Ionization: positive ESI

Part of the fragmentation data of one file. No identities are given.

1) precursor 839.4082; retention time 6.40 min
839.4094 | 999

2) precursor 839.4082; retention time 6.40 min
839.4073 | 999
112.0868 | 239
70.0656 | 587

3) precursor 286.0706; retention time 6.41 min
286.0706 | 999
275.1641 | 92
270.0981 | 186
258.0886 | 333
257.0694 | 138
249.0832 | 563
247.0625 | 99

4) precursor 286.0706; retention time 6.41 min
256.0701 | 74
92.0285 | 75
79.0217 | 999
63.9984 | 35

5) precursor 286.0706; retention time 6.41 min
256.0692 | 61
79.0217 | 999
63.9983 | 39
61.0113 | 26

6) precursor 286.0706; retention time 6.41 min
259.0860 | 21
256.0685 | 50
241.0385 | 20
79.0217 | 999
63.9985 | 48

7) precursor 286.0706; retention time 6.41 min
256.0703 | 54
184.9773 | 43
79.0217 | 999

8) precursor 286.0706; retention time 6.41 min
184.9773 | 102
92.0285 | 52
88.9528 | 49
79.0218 | 999

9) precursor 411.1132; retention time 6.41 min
411.1133 | 999
231.0499 | 110

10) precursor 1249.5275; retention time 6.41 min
1249.5275 | 138
1217.5925 | 182
1212.6400 | 153
1197.6165 | 224
1196.6133 | 557
1195.6110 | 858
853.4943 | 198
618.2850 | 299
617.7852 | 595
617.2825 | 999

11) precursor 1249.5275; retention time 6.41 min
1249.5299 | 436
907.4203 | 268
863.4178 | 143
337.0216 | 138
319.0117 | 215
295.0113 | 112
277.0002 | 999
234.9906 | 276
92.0263 | 236

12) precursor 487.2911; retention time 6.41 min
487.2910 | 999
311.1342 | 491

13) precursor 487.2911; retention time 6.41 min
469.3319 | 999
121.1011 | 417
81.0705 | 409

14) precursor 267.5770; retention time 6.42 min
258.0886 | 590
257.0694 | 244
249.0832 | 999
247.0625 | 175

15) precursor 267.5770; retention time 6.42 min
265.0742 | 65
256.0691 | 442
247.0650 | 79
79.0217 | 999

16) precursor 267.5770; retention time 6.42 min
265.0743 | 60
256.0688 | 381
247.0642 | 69
92.0297 | 50
79.0217 | 999

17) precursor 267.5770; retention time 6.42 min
265.0743 | 75
256.0691 | 522
247.0634 | 88
79.0217 | 999
64.0149 | 59

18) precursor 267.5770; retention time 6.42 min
256.0700 | 355
92.0287 | 143
79.0217 | 999
64.0149 | 125

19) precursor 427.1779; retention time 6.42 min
422.2171 | 67
400.1443 | 51
399.1410 | 227
396.1324 | 35
379.1649 | 37
378.1626 | 231
377.1594 | 999

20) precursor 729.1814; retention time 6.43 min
729.1814 | 999

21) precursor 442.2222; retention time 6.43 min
442.2225 | 999

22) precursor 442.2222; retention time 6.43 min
442.2256 | 590
360.1819 | 939
92.0272 | 553
83.0495 | 495
70.0657 | 999

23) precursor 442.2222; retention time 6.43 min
442.2200 | 407
360.1812 | 999
70.0656 | 949

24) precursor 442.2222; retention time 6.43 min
92.0266 | 999
70.0657 | 761

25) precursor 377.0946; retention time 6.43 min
332.1570 | 198
331.1537 | 999
303.1589 | 230
288.0903 | 176
286.0706 | 506
258.0886 | 158
249.0832 | 300
240.9873 | 191
221.1899 | 246
203.1794 | 372

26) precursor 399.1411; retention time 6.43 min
399.1413 | 999
371.1459 | 14

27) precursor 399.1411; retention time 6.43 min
399.1412 | 999
371.1452 | 23

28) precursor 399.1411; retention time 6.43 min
399.1408 | 999
92.0299 | 91

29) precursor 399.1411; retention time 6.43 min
399.1417 | 999

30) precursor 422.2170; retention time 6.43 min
422.2172 | 999

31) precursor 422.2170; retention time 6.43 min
422.2168 | 999
92.0292 | 73

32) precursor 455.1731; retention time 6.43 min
377.1592 | 422
331.1542 | 350
303.1589 | 168
285.1480 | 87
275.1636 | 33
273.1488 | 59
261.1126 | 40
247.0961 | 83
79.0217 | 999
63.9983 | 39

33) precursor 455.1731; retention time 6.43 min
377.1587 | 422
331.1528 | 389
303.1581 | 164
285.1481 | 74
273.1483 | 51
261.1114 | 45
247.0969 | 63
92.0307 | 44
92.0249 | 56
79.0216 | 999

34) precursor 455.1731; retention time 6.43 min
377.1587 | 331
331.1531 | 382
303.1604 | 195
285.1483 | 122
92.0279 | 83
79.0217 | 999

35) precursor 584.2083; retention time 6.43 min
584.2084 | 35
456.1765 | 110
455.1732 | 437
422.2171 | 67
400.1443 | 51
399.1410 | 227
379.1649 | 37
378.1626 | 231
377.1594 | 999
331.1537 | 68

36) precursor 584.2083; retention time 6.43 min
584.2086 | 249
451.1276 | 48
423.1327 | 82
405.1194 | 30
396.1329 | 999
382.1356 | 91
368.1380 | 42
361.1320 | 32
331.1546 | 51
285.1485 | 103

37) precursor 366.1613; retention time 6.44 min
332.1568 | 229
331.1536 | 999
303.1588 | 296
288.0900 | 247
286.0705 | 619
268.0786 | 183
249.0832 | 276
240.9873 | 241
221.1899 | 337
203.1794 | 515

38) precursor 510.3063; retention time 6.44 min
510.3067 | 999
343.2476 | 430

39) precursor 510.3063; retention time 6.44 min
510.3055 | 999
88.0397 | 863

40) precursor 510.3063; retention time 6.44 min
510.3063 | 999
92.0312 | 486
88.0395 | 830

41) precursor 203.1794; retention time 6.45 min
203.1794 | 999

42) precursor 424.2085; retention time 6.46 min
424.2085 | 999

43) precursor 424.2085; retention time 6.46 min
237.0115 | 999
195.0002 | 979

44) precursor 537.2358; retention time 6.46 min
537.2358 | 86
518.7422 | 49
457.3665 | 26
441.3626 | 56
440.3594 | 342
439.3562 | 999

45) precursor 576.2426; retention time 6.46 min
576.2426 | 48
557.7496 | 36
539.2562 | 52
537.2358 | 86
518.7422 | 49
441.3626 | 56
440.3594 | 342
439.3562 | 999

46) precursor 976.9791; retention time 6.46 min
851.4088 | 328
440.3594 | 402
439.3567 | 999
335.0280 | 731
279.0379 | 592
237.0278 | 485
205.1948 | 411
203.1794 | 362
201.1634 | 491
191.1791 | 382

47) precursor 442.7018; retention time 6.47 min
255.0032 | 771
194.9999 | 910
176.9901 | 999

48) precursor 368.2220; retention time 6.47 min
368.2221 | 999

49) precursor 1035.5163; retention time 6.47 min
1035.5176 | 955
540.2582 | 214
539.2562 | 999

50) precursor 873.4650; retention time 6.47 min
873.4650 | 308
839.4094 | 143
797.4563 | 129
796.4546 | 458
795.4509 | 999
778.4435 | 77
777.4398 | 143
634.4014 | 136
633.3987 | 354
615.3885 | 88

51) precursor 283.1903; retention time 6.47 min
273.9628 | 256
264.9703 | 259
256.9600 | 233
240.9877 | 999
236.9755 | 322
223.9438 | 299
219.9728 | 318
219.0103 | 159
204.0004 | 482
199.9881 | 268

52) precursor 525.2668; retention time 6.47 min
525.2667 | 331
520.3105 | 208
486.2783 | 239
485.2744 | 999
324.2263 | 97
323.2216 | 608
319.2266 | 75
310.1263 | 217
271.1190 | 235
265.1794 | 235

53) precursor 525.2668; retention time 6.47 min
525.2650 | 999
92.0284 | 231

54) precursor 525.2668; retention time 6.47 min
525.2659 | 999

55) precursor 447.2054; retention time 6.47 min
447.2067 | 999
410.2208 | 461
296.2291 | 204
295.2266 | 913
229.1224 | 127
226.1275 | 520

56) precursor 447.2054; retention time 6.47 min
387.2037 | 880
369.1944 | 999

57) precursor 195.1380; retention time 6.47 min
195.1380 | 999

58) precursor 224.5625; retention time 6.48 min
224.5625 | 999

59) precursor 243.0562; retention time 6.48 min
243.0562 | 999
224.5625 | 746

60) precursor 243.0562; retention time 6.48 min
200.9902 | 164
198.9944 | 162
182.9791 | 629
180.9837 | 594
162.9727 | 151
102.9703 | 200
92.0290 | 268
84.9600 | 999
79.0216 | 323
